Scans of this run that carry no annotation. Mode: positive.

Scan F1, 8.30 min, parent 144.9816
103.9576   30
121.9653   100
131.9396   11
131.9635   21
144.9805   82

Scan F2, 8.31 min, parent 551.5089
182.0841   16
215.0477   14
248.9191   14
269.1161   14
273.0992   15
291.0385   21
298.3381   28
421.4705   18
469.0012   14
551.5085   100

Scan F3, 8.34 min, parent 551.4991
81.0750   48
97.0975   31
125.1348   34
157.1194   37
235.2652   47
268.2472   34
298.3434   100
299.3320   32
549.2885   31
549.9303   29

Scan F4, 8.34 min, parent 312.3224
270.2738   100
271.1116   35
271.2854   64
272.1448   65
310.3001   16

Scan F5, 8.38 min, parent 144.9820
103.9540   13
121.9657   100
122.9672   8
123.9609   2
131.9623   36
144.9803   74

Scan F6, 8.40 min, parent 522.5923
84.0901   10
95.0887   10
111.1184   9
256.2156   8
288.9487   12
298.1248   7
298.3458   15
321.1167   10
481.3829   8
522.5926   100

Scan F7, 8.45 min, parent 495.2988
121.0088   3
217.0816   3
278.1055   3
298.3443   4
403.2599   3
413.2345   4
447.2267   4
493.2287   3
493.5392   4
495.2990   100

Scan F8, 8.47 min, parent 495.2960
251.1242   44
270.2720   40
270.3178   78
271.2683   42
336.8090   39
342.9125   31
401.1934   42
476.3519   33
493.3418   30
495.2951   100

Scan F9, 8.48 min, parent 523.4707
109.0993   24
157.0871   25
270.3217   29
271.2560   27
271.3174   19
273.9681   26
298.3387   28
307.1662   22
503.4309   19
523.4756   100

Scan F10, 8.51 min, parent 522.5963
97.0978   8
125.1317   7
140.8986   7
270.3175   10
298.3499   6
299.0642   8
353.2575   5
446.2693   6
490.4215   6
522.5953   100

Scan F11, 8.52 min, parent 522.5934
95.0808   7
123.1175   10
175.0377   4
183.0522   5
270.3153   6
271.3154   5
345.2193   5
461.3940   6
482.3097   6
522.5951   100

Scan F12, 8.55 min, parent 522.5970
177.0938   8
192.0490   6
208.2061   11
270.3233   12
298.3292   12
302.9699   8
382.3403   6
455.2616   8
520.5721   7
522.5958   100

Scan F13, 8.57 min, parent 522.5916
99.1157   65
263.1242   73
271.3243   78
299.3643   100
362.9689   73
423.2419   78
460.3350   64
483.0085   84
518.4506   60
520.3712   65

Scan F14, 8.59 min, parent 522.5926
108.0877   77
252.8726   25
298.3352   65
350.8240   25
419.2475   59
463.9799   36
464.1954   55
467.2758   100
505.3273   20
520.5900   24

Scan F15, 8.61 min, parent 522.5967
95.0833   7
109.1055   4
204.0304   4
240.2439   8
271.3164   5
276.1761   8
342.7815   4
455.0917   6
520.3286   8
522.5938   100

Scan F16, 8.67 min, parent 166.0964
124.0827   18
148.0889   11
166.0997   100

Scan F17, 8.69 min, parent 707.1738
299.0739   12
300.0640   9
371.1017   10
372.1096   9
373.0956   8
445.1181   11
447.1171   12
537.4984   9
705.4973   9
707.1662   100

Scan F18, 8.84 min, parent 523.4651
97.0936   20
188.9083   14
270.3052   18
271.3033   23
298.3549   32
324.1004   18
381.2089   22
464.7261   19
494.8988   15
523.4680   100

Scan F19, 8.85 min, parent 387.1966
218.8640   62
273.0336   36
279.2276   23
329.1659   49
341.1837   38
341.7796   31
385.2232   36
385.2650   100

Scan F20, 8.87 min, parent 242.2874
189.0823   100
190.1126   95
197.9854   65
200.8173   65
203.0364   69
224.2141   71

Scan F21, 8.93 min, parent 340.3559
125.1316   10
137.0262   6
184.9638   6
268.2590   6
277.0582   7
322.1124   7
338.3491   28
340.3576   100

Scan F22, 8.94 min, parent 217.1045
116.0064   26
141.0747   19
174.1458   13
202.0941   9
217.1064   100

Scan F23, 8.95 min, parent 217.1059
131.1149   7
217.1044   100

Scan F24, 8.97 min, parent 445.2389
80.9486   27
331.2147   5
359.0253   14
391.8727   7
399.2257   14
399.2465   12
443.3117   36
445.2403   100

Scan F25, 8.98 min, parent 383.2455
175.1448   18
203.1287   19
315.2059   28
317.2066   22
338.3393   14
339.3363   13
342.1630   14
342.2178   75
343.2306   22
344.2208   100

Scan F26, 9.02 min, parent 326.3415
98.9057   8
158.9703   12
244.8776   6
251.1927   8
254.2641   10
256.2542   12
269.1305   6
283.1387   3
326.3435   100

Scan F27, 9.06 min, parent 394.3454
225.1153   10
277.0564   12
331.2085   9
394.3443   100

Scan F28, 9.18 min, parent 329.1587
205.6297   5
270.2776   12
310.1228   9
329.1587   100

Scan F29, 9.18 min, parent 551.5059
141.1250   89
177.0578   72
217.0422   86
235.0879   80
235.2444   75
270.3143   91
298.3502   100
385.1516   64
431.0750   67
549.2540   67

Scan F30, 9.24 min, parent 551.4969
95.0850   43
171.1154   12
223.0518   12
239.0962   10
298.3422   38
299.3543   13
376.0812   10
411.9308   11
509.4082   10
551.4976   100

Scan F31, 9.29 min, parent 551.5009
141.1304   7
151.1505   6
233.8191   5
253.2530   4
270.3175   8
283.2570   10
298.3470   9
355.1910   8
531.5178   4
551.5038   100

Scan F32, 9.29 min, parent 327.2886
158.9640   7
201.1953   9
267.1599   9
271.2716   7
285.1375   10
289.2735   11
309.1621   10
327.2910   100

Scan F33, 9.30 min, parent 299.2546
83.0901   12
95.0899   12
109.1024   12
135.1190   10
137.1270   14
175.0932   12
187.1681   10
197.1340   11
226.0906   10
299.2531   100

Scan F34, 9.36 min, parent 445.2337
107.9687   21
267.9820   7
268.7057   7
291.1617   22
345.0653   9
363.8279   20
399.2326   11
429.0816   15
443.3449   18
445.2363   100

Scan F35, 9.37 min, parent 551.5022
95.0933   14
205.1374   9
221.1169   9
282.2761   9
294.2625   12
298.3463   11
299.3534   10
510.9619   16
549.3138   18
551.5038   100

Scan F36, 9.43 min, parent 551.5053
101.0884   9
107.9699   10
267.0182   12
270.2850   12
298.3393   15
299.3537   9
366.9704   10
534.5629   10
537.3860   9
551.5046   100

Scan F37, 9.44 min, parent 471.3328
199.0108   28
279.7979   30
312.1113   21
313.1644   26
399.0509   18
417.2384   25
450.9109   21
469.2967   29
469.3766   34
471.3267   100

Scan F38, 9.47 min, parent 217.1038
117.9565   12
217.1034   100

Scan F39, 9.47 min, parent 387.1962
219.0633   21
243.1949   15
251.0943   13
300.1393   20
340.3641   11
341.1835   13
364.8410   13
371.2148   17
385.2509   15
387.2002   100

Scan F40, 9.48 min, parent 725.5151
327.2448   12
484.3043   20
495.2609   13
537.4815   16
551.5067   17
607.4108   11
663.4653   16
685.4375   18
686.4509   15
725.5167   100

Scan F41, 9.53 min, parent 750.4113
387.2057   8
471.1439   9
579.5343   23
580.5316   6
693.3466   17
695.3522   9
709.3793   100
710.3848   35
711.3804   34
712.3914   15

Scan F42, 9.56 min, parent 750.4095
270.1052   7
579.5298   14
693.3444   7
695.3498   15
709.3804   100
710.3854   47
711.3069   7
711.3843   48
712.3644   18
713.4047   7

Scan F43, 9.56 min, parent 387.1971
110.0799   16
184.0618   66
192.9857   36
299.9536   35
341.2057   52
342.1897   20
369.1894   31
370.3066   38
385.2682   100

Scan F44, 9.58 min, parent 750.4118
489.2058   7
579.5340   20
580.5399   16
693.3535   32
694.3391   7
695.3583   10
709.3821   100
710.3882   39
711.3840   54
712.3764   10

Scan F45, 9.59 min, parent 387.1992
83.0758   20
123.0359   18
225.0382   18
245.1893   14
341.1893   26
342.1901   16
348.0009   19
369.2276   15
385.2449   46
387.1943   100

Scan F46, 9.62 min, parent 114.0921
97.0647   14
114.0913   100

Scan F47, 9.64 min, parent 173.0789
173.0478   16
173.0773   100
173.1647   21
173.4109   4

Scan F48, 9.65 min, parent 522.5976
85.0583   7
95.0835   6
256.9940   7
257.2672   7
298.3478   5
299.0577   8
320.3121   6
490.5187   7
519.4038   5
522.5971   100

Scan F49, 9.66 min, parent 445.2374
99.1102   17
296.1043   21
333.0980   9
341.1987   11
359.0252   5
361.3324   8
388.1029   18
399.2498   17
443.2918   21
445.2347   100

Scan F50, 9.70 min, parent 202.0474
114.0309   18
133.9807   11
174.1900   18
202.0488   100

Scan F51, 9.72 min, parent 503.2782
181.1023   76
211.1077   100
297.1415   71
330.2444   62
369.2077   68
458.2884   38
464.8622   29
483.3062   76
501.2867   49
501.3699   54

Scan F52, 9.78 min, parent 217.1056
151.9386   16
210.9208   18
217.1042   100

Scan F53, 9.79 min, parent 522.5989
162.9006   7
191.1096   6
243.2927   6
260.2497   6
300.1097   6
357.1519   8
366.2616   4
405.2194   4
463.4223   5
522.5927   100

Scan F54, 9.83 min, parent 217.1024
216.1302   35
216.7889   15
217.0319   24
217.0630   35
217.1023   100

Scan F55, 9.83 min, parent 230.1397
98.3450   32
135.3363   94
184.8890   100

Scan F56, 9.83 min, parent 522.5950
111.1085   11
225.2259   6
253.2379   10
267.1071   8
271.3199   8
299.3513   7
407.2838   7
480.9782   11
497.8461   7
522.5970   100

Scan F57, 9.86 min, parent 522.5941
233.9151   10
250.9051   10
298.0752   11
298.3069   9
310.8321   7
402.1528   8
415.0820   4
485.2522   6
520.5268   4
522.5997   100

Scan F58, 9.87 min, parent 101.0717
101.0431   25
101.0681   100

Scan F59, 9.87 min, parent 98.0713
98.0522   18
98.0715   100

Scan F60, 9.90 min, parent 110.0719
100.9520   25
110.0728   100

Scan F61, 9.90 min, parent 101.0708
92.9268   2
101.0706   100

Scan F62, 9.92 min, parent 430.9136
90.9800   6
158.9622   16
226.9511   100
230.9072   5
268.0591   14
294.9382   8
294.9751   5
309.0856   13
311.0745   5
362.9281   16

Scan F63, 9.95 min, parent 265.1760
108.0816   15
135.9315   14
138.9772   24
165.1095   22
171.9736   14
206.0775   27
206.1401   100
207.1302   51
238.9467   18
265.1771   61

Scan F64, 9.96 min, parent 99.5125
88.0031   22
89.9655   33
92.9288   24
98.0065   100

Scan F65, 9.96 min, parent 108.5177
86.0070   76
90.9506   74
98.0172   100
99.9529   69

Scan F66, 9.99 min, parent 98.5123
83.9940   8
87.0066   73
88.0051   100
90.9473   33
92.9468   24
97.0099   26

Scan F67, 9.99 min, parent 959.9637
282.8841   3
357.9021   3
362.8857   3
601.9901   4
602.1948   4
844.2861   3
882.6295   4
922.9688   4
957.9775   9
959.9594   100

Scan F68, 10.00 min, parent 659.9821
208.9672   20
250.9459   28
327.0457   22
339.1984   18
396.6956   20
430.1630   21
486.9816   14
615.9291   19
627.4567   24
659.9770   100

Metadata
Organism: Staphylococcus aureus
Mass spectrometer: maXis
Preparation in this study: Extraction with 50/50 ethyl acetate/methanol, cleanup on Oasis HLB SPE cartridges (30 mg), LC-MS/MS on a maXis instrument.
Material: bacterial isolate extract
Extract: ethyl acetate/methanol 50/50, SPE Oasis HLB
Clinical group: atopic dermatitis
Dataset: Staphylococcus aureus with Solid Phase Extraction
